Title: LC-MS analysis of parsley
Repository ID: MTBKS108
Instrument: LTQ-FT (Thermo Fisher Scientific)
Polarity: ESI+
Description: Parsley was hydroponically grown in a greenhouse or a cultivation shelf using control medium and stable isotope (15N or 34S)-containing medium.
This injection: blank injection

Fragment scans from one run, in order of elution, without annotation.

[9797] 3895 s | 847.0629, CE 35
Peak m/z,INTENSITY
375.333,14
408.420,13
451.432,18
459.062,27
499.072,21
516.109,31
547.052,22
583.493,22
739.920,16
760.222,28
764.247,15
777.869,16
786.489,15
798.833,66
800.683,27
811.665,20
829.566,100
837.788,50

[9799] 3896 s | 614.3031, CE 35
Peak m/z,INTENSITY
303.324,30
310.086,30
365.447,26
389.147,30
399.854,30
411.167,23
463.455,24
483.460,30
509.263,22
539.340,31
555.375,23
567.940,63
571.119,33
578.252,26
595.567,99
596.324,100
597.207,60
605.037,24

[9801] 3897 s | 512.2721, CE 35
Peak m/z,INTENSITY
248.964,18
265.227,17
282.143,23
390.975,11
397.349,11
415.004,12
423.486,11
433.846,9
435.165,15
441.112,11
451.303,13
465.461,16
483.579,9
486.726,10
493.548,70
494.397,70
495.188,100
498.131,29

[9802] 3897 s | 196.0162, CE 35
Peak m/z,INTENSITY
81.095,4
94.881,4
114.022,2
132.989,3
134.927,8
136.036,3
136.918,11
138.046,61
139.106,10
151.973,6
154.879,100
161.031,3
165.111,3
172.969,6
177.077,23
178.058,19
179.161,3
186.837,8

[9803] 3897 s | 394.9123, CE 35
Peak m/z,INTENSITY
173.105,2
255.318,2
296.317,3
300.309,3
310.701,2
335.235,5
336.324,3
337.329,6
348.156,7
354.186,3
377.336,100

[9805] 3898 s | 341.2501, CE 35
Peak m/z,INTENSITY
307.288,3
314.391,17
325.291,100

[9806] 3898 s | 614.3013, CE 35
Peak m/z,INTENSITY
287.062,11
293.098,14
305.358,9
307.341,19
308.952,12
399.424,9
407.001,9
417.395,9
419.255,9
439.047,9
463.495,10
567.365,9
569.316,16
577.801,20
585.984,11
590.612,13
595.532,41
596.443,100

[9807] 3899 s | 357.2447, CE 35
Peak m/z,INTENSITY
245.265,3
314.339,3
315.889,3
321.367,9
328.345,4
339.297,100

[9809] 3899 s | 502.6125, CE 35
Peak m/z,INTENSITY
320.275,19
324.373,19
350.905,24
379.157,30
415.184,26
426.912,16
428.100,14
436.474,30
439.275,20
460.303,18
461.335,68
466.369,27
470.261,18
478.912,15
484.310,67
485.423,100
489.093,13
491.098,28

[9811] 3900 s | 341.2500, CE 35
Peak m/z,INTENSITY
307.260,4
314.364,18
325.303,100

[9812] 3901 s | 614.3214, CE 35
Peak m/z,INTENSITY
217.234,17
335.328,16
361.043,15
392.461,9
399.109,14
471.474,11
508.097,19
518.909,12
525.383,9
538.706,16
560.838,19
568.211,10
569.049,20
586.630,20
595.454,100
596.572,94
597.341,66
610.450,13

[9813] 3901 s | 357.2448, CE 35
Peak m/z,INTENSITY
245.207,3
314.319,4
321.256,9
328.267,4
338.327,33
339.298,100

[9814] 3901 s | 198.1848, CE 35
Peak m/z,INTENSITY
66.930,16
69.009,57
81.032,39
82.992,85
86.013,19
93.037,53
95.003,46
97.017,100
100.107,37
107.036,54
111.090,33
114.100,37
121.123,60
125.140,24
128.150,27
156.110,16
157.040,38
180.159,26

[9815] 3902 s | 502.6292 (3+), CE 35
Peak m/z,INTENSITY
225.049,11
227.081,9
288.304,16
336.522,11
355.333,12
412.311,12
416.425,19
429.763,18
430.523,11
444.312,9
447.416,11
456.337,25
461.157,24
467.218,26
471.084,10
484.307,100
485.377,72
694.136,10

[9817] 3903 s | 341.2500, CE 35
Peak m/z,INTENSITY
307.277,3
315.388,5
325.318,100

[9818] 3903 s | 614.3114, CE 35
Peak m/z,INTENSITY
287.209,24
415.464,19
501.061,14
509.335,20
512.675,13
539.476,15
567.459,21
568.386,30
569.921,17
571.570,16
578.401,13
582.937,20
591.679,22
596.171,100
596.916,37
597.595,60
602.452,15
604.582,15

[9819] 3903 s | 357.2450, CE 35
Peak m/z,INTENSITY
245.214,4
315.884,3
321.311,9
328.407,3
338.387,34
339.307,100

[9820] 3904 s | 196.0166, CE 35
Peak m/z,INTENSITY
111.082,5
112.005,3
119.059,3
123.084,3
124.079,5
135.159,4
136.152,5
137.060,4
138.067,69
139.094,14
149.071,4
150.107,3
151.812,11
155.050,100
177.094,23
178.182,11
180.048,3
184.105,14

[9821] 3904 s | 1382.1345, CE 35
Peak m/z,INTENSITY
1184.115,37
1280.519,100

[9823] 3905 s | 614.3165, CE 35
Peak m/z,INTENSITY
239.280,10
433.344,13
441.293,8
447.330,11
465.416,6
467.353,13
514.408,12
534.117,8
540.368,7
559.904,9
567.718,20
575.732,15
584.534,8
595.228,29
596.250,100
597.345,26
604.541,10
607.125,11

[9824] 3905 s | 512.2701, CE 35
Peak m/z,INTENSITY
234.113,11
267.191,20
268.918,15
286.880,16
312.321,12
353.924,17
372.425,12
448.326,17
453.206,18
463.311,13
470.745,17
476.001,15
479.731,11
484.323,24
493.489,64
494.413,100
495.251,47
503.689,12

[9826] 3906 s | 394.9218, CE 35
Peak m/z,INTENSITY
301.328,3
307.095,2
339.248,2
353.180,3
376.438,28
377.404,100

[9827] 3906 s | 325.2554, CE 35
Peak m/z,INTENSITY
122.980,2
185.158,2
213.195,3
247.274,7
268.169,26
269.243,100
279.330,2
297.071,3
307.129,27

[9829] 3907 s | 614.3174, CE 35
Peak m/z,INTENSITY
361.047,14
409.369,24
416.840,13
417.693,13
469.353,16
473.953,13
509.044,15
560.769,20
567.714,38
568.539,27
569.193,25
572.585,25
578.533,26
579.188,16
593.921,31
595.703,75
596.572,100
597.309,46

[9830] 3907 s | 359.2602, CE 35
Peak m/z,INTENSITY
105.965,4
251.215,3
286.275,2
296.303,6
313.163,3
314.366,6
315.267,3
323.244,7
340.421,100
341.303,63
342.107,2

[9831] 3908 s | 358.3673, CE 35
Peak m/z,INTENSITY
106.064,3
274.742,3
296.284,4
312.338,5
322.268,2
339.361,7
340.407,100

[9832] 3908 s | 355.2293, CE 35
Peak m/z,INTENSITY
261.295,3
313.793,15
319.318,4
337.320,100

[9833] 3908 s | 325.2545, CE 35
Peak m/z,INTENSITY
94.969,2
109.005,3
123.077,2
129.014,2
142.980,2
156.843,2
169.069,2
171.057,3
212.170,3
213.118,3
247.222,9
268.135,41
269.198,100
279.121,3
297.194,2
307.279,36

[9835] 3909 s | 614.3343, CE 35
Peak m/z,INTENSITY
307.017,12
464.492,9
483.555,17
539.305,14
554.119,19
555.617,11
567.547,10
569.378,47
571.554,13
578.098,31
588.206,9
591.645,11
595.401,25
596.399,100
597.210,30
598.748,22
605.453,17
606.717,16

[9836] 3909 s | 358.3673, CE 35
Peak m/z,INTENSITY
106.089,2
275.092,3
296.349,5
312.302,4
317.084,4
322.399,3
340.350,100
341.423,7

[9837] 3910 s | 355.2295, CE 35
Peak m/z,INTENSITY
261.254,4
266.993,4
297.180,2
313.802,17
319.273,5
331.178,2
331.840,3
337.240,100

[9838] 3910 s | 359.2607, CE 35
Peak m/z,INTENSITY
102.052,3
106.074,9
251.148,3
298.271,6
312.349,6
323.292,15
341.319,100

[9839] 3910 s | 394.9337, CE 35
Peak m/z,INTENSITY
293.269,2
335.289,2
348.372,3
351.217,3
353.157,4
376.295,22
377.314,100

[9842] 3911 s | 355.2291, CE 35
Peak m/z,INTENSITY
267.085,3
313.823,17
319.352,4
331.675,3
337.179,100

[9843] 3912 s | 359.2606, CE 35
Peak m/z,INTENSITY
102.027,2
251.301,3
265.309,2
276.200,2
298.796,5
312.246,8
313.286,4
317.834,3
323.345,15
341.317,100
342.125,2

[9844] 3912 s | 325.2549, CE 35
Peak m/z,INTENSITY
123.101,2
137.172,2
169.075,3
171.134,2
213.173,2
225.003,2
247.292,9
269.188,100
307.274,28

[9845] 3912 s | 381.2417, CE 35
Peak m/z,INTENSITY
195.150,2
283.197,3
297.071,3
303.287,2
319.147,3
321.042,4
323.185,6
335.091,7
337.334,4
339.243,4
340.095,9
345.363,5
353.373,3
363.363,100
364.673,2
372.651,3

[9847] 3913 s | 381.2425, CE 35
Peak m/z,INTENSITY
155.195,2
159.135,3
185.212,2
255.197,4
293.325,4
321.244,4
325.133,3
335.305,4
336.354,2
337.399,4
338.376,3
340.082,2
345.293,4
351.383,4
359.197,3
362.745,31
363.389,100
372.220,2

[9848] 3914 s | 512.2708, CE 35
Peak m/z,INTENSITY
186.059,31
228.867,29
274.167,21
323.750,34
326.909,36
331.326,27
332.231,22
368.336,40
379.372,23
396.288,24
438.748,26
442.523,24
453.464,70
454.259,22
465.961,37
467.256,68
469.731,22
494.387,100

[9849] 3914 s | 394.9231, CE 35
Peak m/z,INTENSITY
209.093,2
229.264,2
254.845,2
293.011,4
300.336,2
333.401,3
337.280,4
348.227,4
352.264,2
353.186,5
357.913,3
359.169,5
376.333,28
377.314,100
386.312,4

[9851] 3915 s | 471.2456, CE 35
Peak m/z,INTENSITY
176.849,13
217.984,74
219.927,12
304.043,6
311.261,5
341.303,7
359.306,7
425.208,24
426.203,6
429.503,29
430.285,100
435.302,11
447.022,26
447.752,20
450.736,6
452.332,21
453.335,36
454.398,15

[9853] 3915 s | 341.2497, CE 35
Peak m/z,INTENSITY
109.144,2
121.069,3
135.124,3
149.034,2
161.123,2
231.128,3
247.222,4
305.233,4
323.249,100

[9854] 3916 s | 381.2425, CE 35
Peak m/z,INTENSITY
193.017,2
239.299,2
253.063,3
279.216,2
293.100,3
323.328,4
335.272,5
339.847,7
362.728,21
363.407,100
371.907,3

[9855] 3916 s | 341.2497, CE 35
Peak m/z,INTENSITY
120.999,3
135.073,3
161.109,4
247.308,4
300.860,7
313.853,10
323.302,34
324.321,100

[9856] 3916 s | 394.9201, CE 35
Peak m/z,INTENSITY
283.324,2
316.316,2
335.731,2
348.310,3
352.977,2
367.283,2
377.367,100
379.238,2

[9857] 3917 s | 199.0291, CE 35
Peak m/z,INTENSITY
69.036,36
71.985,17
80.912,41
83.032,61
93.065,31
95.036,42
97.069,60
100.077,28
106.999,44
111.085,36
114.097,24
121.124,35
125.004,17
128.053,26
158.021,100
163.179,20
180.222,16
181.154,26

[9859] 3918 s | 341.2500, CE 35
Peak m/z,INTENSITY
120.997,3
135.067,3
147.074,2
149.168,2
247.257,5
305.225,4
312.323,3
322.681,7
323.305,100

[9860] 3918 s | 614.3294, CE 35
Peak m/z,INTENSITY
251.308,18
264.987,12
278.189,14
331.021,12
403.455,11
404.456,12
509.182,14
519.741,19
520.404,11
553.649,35
568.142,13
573.128,14
578.189,38
579.059,13
590.957,14
595.692,100
596.496,91
597.468,59

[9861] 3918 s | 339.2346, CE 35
Peak m/z,INTENSITY
135.114,3
156.996,2
181.128,2
185.016,2
187.110,5
209.112,3
227.086,2
243.091,4
245.243,9
251.307,3
255.121,4
281.229,4
295.231,3
297.187,3
311.319,9
319.309,2
320.380,11
321.295,100

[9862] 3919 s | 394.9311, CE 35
Peak m/z,INTENSITY
173.189,2
307.122,3
376.328,20
377.276,100

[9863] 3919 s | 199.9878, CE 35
Peak m/z,INTENSITY
98.053,2
158.906,100
181.935,3

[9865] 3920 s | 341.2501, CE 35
Peak m/z,INTENSITY
109.074,2
121.027,3
135.122,3
305.181,2
312.341,3
323.279,100

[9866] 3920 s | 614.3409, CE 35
Peak m/z,INTENSITY
287.234,6
344.308,19
375.890,10
411.399,8
415.326,9
434.437,6
508.320,7
516.213,7
556.658,8
568.040,15
572.956,12
577.911,6
581.780,10
592.507,7
593.374,19
595.649,30
596.539,100
597.262,19

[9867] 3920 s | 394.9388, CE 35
Peak m/z,INTENSITY
337.163,3
353.078,2
377.371,100
386.002,3

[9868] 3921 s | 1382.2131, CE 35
Peak m/z,INTENSITY
1323.803,100
1344.825,64

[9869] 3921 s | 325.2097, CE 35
Peak m/z,INTENSITY
95.075,3
211.177,3
212.171,3
213.159,3
225.120,2
247.293,8
268.189,88
269.188,100
279.145,2
283.950,2
289.196,3
297.079,2
307.340,27

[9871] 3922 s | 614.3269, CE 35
Peak m/z,INTENSITY
227.254,11
265.177,10
331.975,15
389.362,14
455.485,11
488.520,13
510.237,10
541.441,10
549.767,19
555.696,20
561.316,11
568.155,24
578.610,19
595.735,47
596.391,100
597.247,49
602.168,27
604.577,32

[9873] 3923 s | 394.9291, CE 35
Peak m/z,INTENSITY
237.254,2
301.313,3
359.109,3
376.434,17
377.317,100

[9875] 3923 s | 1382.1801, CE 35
Peak m/z,INTENSITY
1351.082,100

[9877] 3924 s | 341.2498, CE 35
Peak m/z,INTENSITY
307.269,5
325.329,100
